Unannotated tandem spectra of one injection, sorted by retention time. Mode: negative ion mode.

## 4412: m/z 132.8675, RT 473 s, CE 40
#ProductMz	intensity
68.9954	1
92.0256	1
102.0466	1
102.9890	1
107.0367	2
132.8675	100

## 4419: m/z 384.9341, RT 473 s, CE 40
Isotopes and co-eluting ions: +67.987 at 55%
#ProductMz	intensity
56.6706	2
71.6247	3
83.8801	2
97.8034	3
100.5957	3
103.5335	3
112.9857	100
146.9608	3
183.6526	3

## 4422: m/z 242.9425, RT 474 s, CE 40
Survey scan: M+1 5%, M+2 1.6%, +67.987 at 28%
#ProductMz	intensity
118.9659	6
146.9608	100
147.9642	2
174.9556	21
189.0072	2

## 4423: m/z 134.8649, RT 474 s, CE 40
#ProductMz	intensity
80.9653	2
92.0259	2
92.0510	6
107.0367	2
132.8676	27
134.8651	100

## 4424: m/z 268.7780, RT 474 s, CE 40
#ProductMz	intensity
126.9047	100
268.7782	19

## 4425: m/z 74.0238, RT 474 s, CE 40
#ProductMz	intensity
55.0097	1
56.0129	6
72.0081	2
72.0170	8
74.0238	100

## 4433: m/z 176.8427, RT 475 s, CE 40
#ProductMz	intensity
118.9660	50
146.9608	100
147.9645	5
176.8429	45

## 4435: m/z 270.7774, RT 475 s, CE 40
#ProductMz	intensity
126.9047	100
268.7780	7
270.7772	29

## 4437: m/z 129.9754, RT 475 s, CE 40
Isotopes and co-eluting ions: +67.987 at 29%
#ProductMz	intensity
59.0137	5
61.9880	100
84.9853	43
85.0298	2
85.0660	2
87.0452	8
102.0467	5
102.9892	12
112.0403	2
128.0353	2

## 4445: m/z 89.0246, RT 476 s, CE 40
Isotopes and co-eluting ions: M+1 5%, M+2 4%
#ProductMz	intensity
57.3469	3
64.7069	3
69.7049	3
69.9425	3
77.5779	3
80.7551	3
89.0247	100

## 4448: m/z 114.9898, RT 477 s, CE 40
#ProductMz	intensity
68.9956	100
69.9989	3
72.0453	3
84.9909	8
98.0252	3
99.9264	3
102.9890	2
112.9857	8
113.0027	2

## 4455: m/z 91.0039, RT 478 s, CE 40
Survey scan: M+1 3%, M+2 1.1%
#ProductMz	intensity
57.2320	9
57.7756	9
79.4897	11
89.0248	100

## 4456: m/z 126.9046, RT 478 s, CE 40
#ProductMz	intensity
82.9895	9
83.0502	2
84.9853	3
85.0048	1
97.0300	1
126.9047	100

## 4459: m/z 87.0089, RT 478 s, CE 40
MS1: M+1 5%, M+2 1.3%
#ProductMz	intensity
56.3129	10
82.1699	12
87.0090	100

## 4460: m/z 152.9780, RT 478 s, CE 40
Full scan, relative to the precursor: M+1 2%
#ProductMz	intensity
64.9987	6
66.9943	22
108.9888	24
110.9844	100
122.0371	14

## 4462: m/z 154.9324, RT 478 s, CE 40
#ProductMz	intensity
57.9754	5
66.9943	29
89.0246	2
108.9888	4
110.9844	100
114.0558	3

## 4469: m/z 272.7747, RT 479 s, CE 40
#ProductMz	intensity
126.9047	100
270.7773	24
272.7748	22

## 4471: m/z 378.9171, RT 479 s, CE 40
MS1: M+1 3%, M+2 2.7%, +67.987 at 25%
#ProductMz	intensity
78.9593	6
112.9852	2
146.9608	60
174.9556	100

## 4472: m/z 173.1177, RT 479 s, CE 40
#ProductMz	intensity
118.9659	38
146.9608	100

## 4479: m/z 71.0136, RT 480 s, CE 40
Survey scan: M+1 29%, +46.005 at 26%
#ProductMz	intensity
53.0029	3
54.0063	1
68.9950	1
68.9982	2
71.0137	100

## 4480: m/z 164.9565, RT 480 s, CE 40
#ProductMz	intensity
68.9957	6
72.0089	59
78.9590	38
93.0347	5
93.9457	3
96.9701	100
108.9378	3
119.0500	17
120.0449	3
120.0530	3
121.0293	14
136.9321	58
138.9286	12
147.0448	94
148.0482	58
149.0513	14

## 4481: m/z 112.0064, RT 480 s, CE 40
#ProductMz	intensity
68.9955	100
84.9908	7

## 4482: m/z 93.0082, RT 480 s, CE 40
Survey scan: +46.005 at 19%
#ProductMz	intensity
51.0469	91
51.0497	91
80.6365	100

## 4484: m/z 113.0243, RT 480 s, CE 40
#ProductMz	intensity
68.9955	100
84.9908	10

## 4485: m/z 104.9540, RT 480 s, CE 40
#ProductMz	intensity
61.9884	11
87.9256	13
102.9761	100

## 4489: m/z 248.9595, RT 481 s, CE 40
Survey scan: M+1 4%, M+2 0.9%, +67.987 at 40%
#ProductMz	intensity
68.9956	4
112.9857	100
154.9735	5

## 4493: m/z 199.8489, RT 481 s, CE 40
#ProductMz	intensity
57.0342	2
57.9753	100
59.0137	12
61.9882	4
103.9769	7
110.9430	16
111.0817	2
112.9399	12
112.9856	2
139.1122	15
142.9465	2
183.1015	4
199.8505	2

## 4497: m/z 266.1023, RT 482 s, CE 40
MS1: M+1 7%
#ProductMz	intensity
61.9882	28
64.0864	13
74.9932	16
96.9012	16
110.9429	100
154.9328	15
175.1129	19
194.0806	65
204.1017	25
214.9587	18
262.8458	19
266.1016	26

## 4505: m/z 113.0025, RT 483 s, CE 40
#ProductMz	intensity
68.9955	100
84.9908	9
113.0031	2

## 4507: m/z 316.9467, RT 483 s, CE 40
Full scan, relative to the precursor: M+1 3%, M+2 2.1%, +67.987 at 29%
#ProductMz	intensity
112.9857	100
176.8422	3

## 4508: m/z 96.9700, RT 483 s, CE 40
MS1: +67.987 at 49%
#ProductMz	intensity
78.9591	100
96.9701	22

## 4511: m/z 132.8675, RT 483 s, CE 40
#ProductMz	intensity
59.0137	1
68.9956	1
87.0453	2
102.0468	1
102.9892	1
107.0365	2
132.8675	100

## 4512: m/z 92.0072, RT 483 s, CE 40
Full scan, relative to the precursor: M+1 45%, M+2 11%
#ProductMz	intensity
51.5117	94
52.8810	82
56.0478	100
57.1934	87
59.1636	87
72.6933	97

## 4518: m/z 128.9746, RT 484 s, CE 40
#ProductMz	intensity
61.9881	100
82.9894	9
84.9853	48
126.9047	93
128.9747	8

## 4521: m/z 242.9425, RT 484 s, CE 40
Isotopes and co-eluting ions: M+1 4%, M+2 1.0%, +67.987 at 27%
#ProductMz	intensity
118.9659	6
146.9608	100
147.9643	2
174.9556	20
189.0076	2

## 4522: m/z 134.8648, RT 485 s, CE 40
#ProductMz	intensity
80.9653	2
92.0260	1
92.0509	6
107.0368	2
108.0459	1
132.8675	25
134.8651	100

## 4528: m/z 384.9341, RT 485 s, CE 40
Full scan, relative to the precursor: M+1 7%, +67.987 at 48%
#ProductMz	intensity
61.9885	2
112.9856	100
180.9221	3
202.8823	3
221.1174	4

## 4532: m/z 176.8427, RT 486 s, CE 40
#ProductMz	intensity
118.9660	53
146.9609	100
147.9644	4
176.8429	41

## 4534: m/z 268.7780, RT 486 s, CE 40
#ProductMz	intensity
126.9048	100
268.7783	22

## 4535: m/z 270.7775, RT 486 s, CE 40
#ProductMz	intensity
126.9048	100
268.7786	6
270.7772	30

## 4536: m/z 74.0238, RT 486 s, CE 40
#ProductMz	intensity
56.0130	5
72.0081	2
72.0171	8
74.0238	100

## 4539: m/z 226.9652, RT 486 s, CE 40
#ProductMz	intensity
112.9857	84
114.9887	25
116.9862	4
126.9046	16
130.9833	100
131.9845	15
132.9810	12
132.9910	5
152.1013	7
158.9780	67
159.9791	16
160.9757	7
164.9266	15
180.9217	12
182.9877	28
183.1388	4
209.1185	4
224.8044	5

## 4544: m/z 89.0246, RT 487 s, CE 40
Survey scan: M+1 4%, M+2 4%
#ProductMz	intensity
56.9848	2
82.8691	2
87.0098	3
89.0247	100

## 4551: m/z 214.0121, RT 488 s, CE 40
#ProductMz	intensity
80.0142	7
154.0014	3
197.9913	100
198.9947	8

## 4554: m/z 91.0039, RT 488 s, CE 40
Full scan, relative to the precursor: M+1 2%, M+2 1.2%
#ProductMz	intensity
56.0989	8
56.2092	8
66.3652	10
89.0246	100

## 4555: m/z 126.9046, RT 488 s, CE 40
#ProductMz	intensity
82.9895	9
83.0504	2
84.9852	2
126.9047	100

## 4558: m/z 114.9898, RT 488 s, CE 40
#ProductMz	intensity
68.9955	100
72.0452	3
84.9908	8
98.0252	4
99.9262	2
102.9890	3
112.9857	6
113.0032	3

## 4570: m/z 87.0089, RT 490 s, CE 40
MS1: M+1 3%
#ProductMz	intensity
55.9018	10
64.0524	11
83.0408	12
87.0089	100

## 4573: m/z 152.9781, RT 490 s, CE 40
#ProductMz	intensity
64.9986	6
66.9943	21
108.9888	19
110.9845	100

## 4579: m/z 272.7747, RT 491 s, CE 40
#ProductMz	intensity
126.9047	100
270.7775	23
272.7741	16

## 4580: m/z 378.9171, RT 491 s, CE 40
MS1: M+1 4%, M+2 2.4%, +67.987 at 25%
#ProductMz	intensity
78.9590	3
112.9856	4
146.9609	63
174.9556	100

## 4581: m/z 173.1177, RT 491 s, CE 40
#ProductMz	intensity
118.9659	38
146.9608	100

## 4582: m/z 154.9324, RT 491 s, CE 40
#ProductMz	intensity
57.9753	5
66.9943	26
89.0246	2
108.9887	5
110.9844	100

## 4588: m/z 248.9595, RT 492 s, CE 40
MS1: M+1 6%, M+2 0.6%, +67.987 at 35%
#ProductMz	intensity
68.9958	7
112.9857	100
154.9734	6

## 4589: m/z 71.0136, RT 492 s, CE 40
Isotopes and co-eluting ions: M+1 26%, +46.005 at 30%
#ProductMz	intensity
53.0029	3
54.0063	1
68.9951	1
68.9980	2
71.0137	100

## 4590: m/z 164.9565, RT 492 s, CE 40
#ProductMz	intensity
72.0090	48
78.9590	31
86.9601	2
93.0354	2
96.9607	13
96.9701	100
97.9917	3
108.9379	3
119.0499	15
120.0452	3
121.0295	13
123.0315	2
134.0063	3
136.9321	49
138.9293	14
147.0449	73
148.0481	44
149.0520	10

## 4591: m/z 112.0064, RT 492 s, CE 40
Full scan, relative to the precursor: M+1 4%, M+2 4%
#ProductMz	intensity
68.9955	100
84.9908	7

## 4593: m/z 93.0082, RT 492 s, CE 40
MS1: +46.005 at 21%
#ProductMz	intensity
57.1406	62
65.0145	100
80.9961	69
86.7115	66

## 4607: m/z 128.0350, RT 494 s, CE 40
#ProductMz	intensity
61.9881	100
82.9895	24
83.0503	10
84.9853	55
85.0296	3
128.0354	9

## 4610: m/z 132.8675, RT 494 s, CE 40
#ProductMz	intensity
59.0137	1
85.0659	1
87.0455	1
102.0465	1
107.0364	1
132.8676	100

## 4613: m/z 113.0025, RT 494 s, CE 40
#ProductMz	intensity
68.9955	100
84.9909	10

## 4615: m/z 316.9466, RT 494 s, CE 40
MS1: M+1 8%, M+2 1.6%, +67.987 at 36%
#ProductMz	intensity
80.9654	3
112.9857	100
176.8434	3

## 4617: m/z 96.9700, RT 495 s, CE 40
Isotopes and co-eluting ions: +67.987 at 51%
#ProductMz	intensity
78.9591	100
96.9700	18

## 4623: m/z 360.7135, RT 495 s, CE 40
#ProductMz	intensity
69.8609	2
101.7981	2
126.9048	100
171.6695	2
174.9565	2
178.3468	2
360.7125	18

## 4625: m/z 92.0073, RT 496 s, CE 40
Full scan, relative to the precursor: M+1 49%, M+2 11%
#ProductMz	intensity
53.8131	88
59.2350	86
65.2492	92
68.2817	93
69.2281	96
75.7693	100

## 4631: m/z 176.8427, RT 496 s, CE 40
#ProductMz	intensity
118.9659	47
146.9608	100
147.9644	4
176.8429	45

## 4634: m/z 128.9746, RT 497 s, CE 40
#ProductMz	intensity
61.9881	100
82.9896	8
84.9853	39
85.0296	4
86.0612	3
88.0404	2
126.9047	80
128.9748	6

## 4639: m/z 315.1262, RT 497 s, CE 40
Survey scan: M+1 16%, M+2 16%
#ProductMz	intensity
79.9575	9
80.9652	11
93.9734	10
94.9811	8
112.9857	100
125.9627	5

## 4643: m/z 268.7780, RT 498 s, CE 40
#ProductMz	intensity
126.9047	100
268.7780	22

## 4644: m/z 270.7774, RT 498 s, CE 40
#ProductMz	intensity
126.9047	100
268.7780	6
270.7772	30

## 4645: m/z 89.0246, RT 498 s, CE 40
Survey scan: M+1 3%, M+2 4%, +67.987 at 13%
#ProductMz	intensity
56.2572	3
59.3306	3
60.5574	3
66.7781	2
89.0246	100

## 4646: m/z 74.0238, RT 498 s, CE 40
#ProductMz	intensity
55.0097	1
56.0130	6
72.0081	2
72.0171	9
74.0238	100

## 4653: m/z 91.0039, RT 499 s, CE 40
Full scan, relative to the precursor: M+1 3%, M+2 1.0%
#ProductMz	intensity
56.1740	14
69.6817	13
79.8909	14
89.0247	100
89.0513	18

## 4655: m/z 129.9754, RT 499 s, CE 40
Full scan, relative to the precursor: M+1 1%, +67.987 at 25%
#ProductMz	intensity
61.9881	100
84.9852	36
85.0298	2
87.0454	7
102.0469	9
102.9895	10
128.0354	4

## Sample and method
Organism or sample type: Caenorhabditis elegans
Fraction: 4-4.5 min
Method: negative mode
Treatment: heat shock
Run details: fractionation: fraction 4-4.5 min
Data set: Heatshock response of C. elegans using IROA (II)
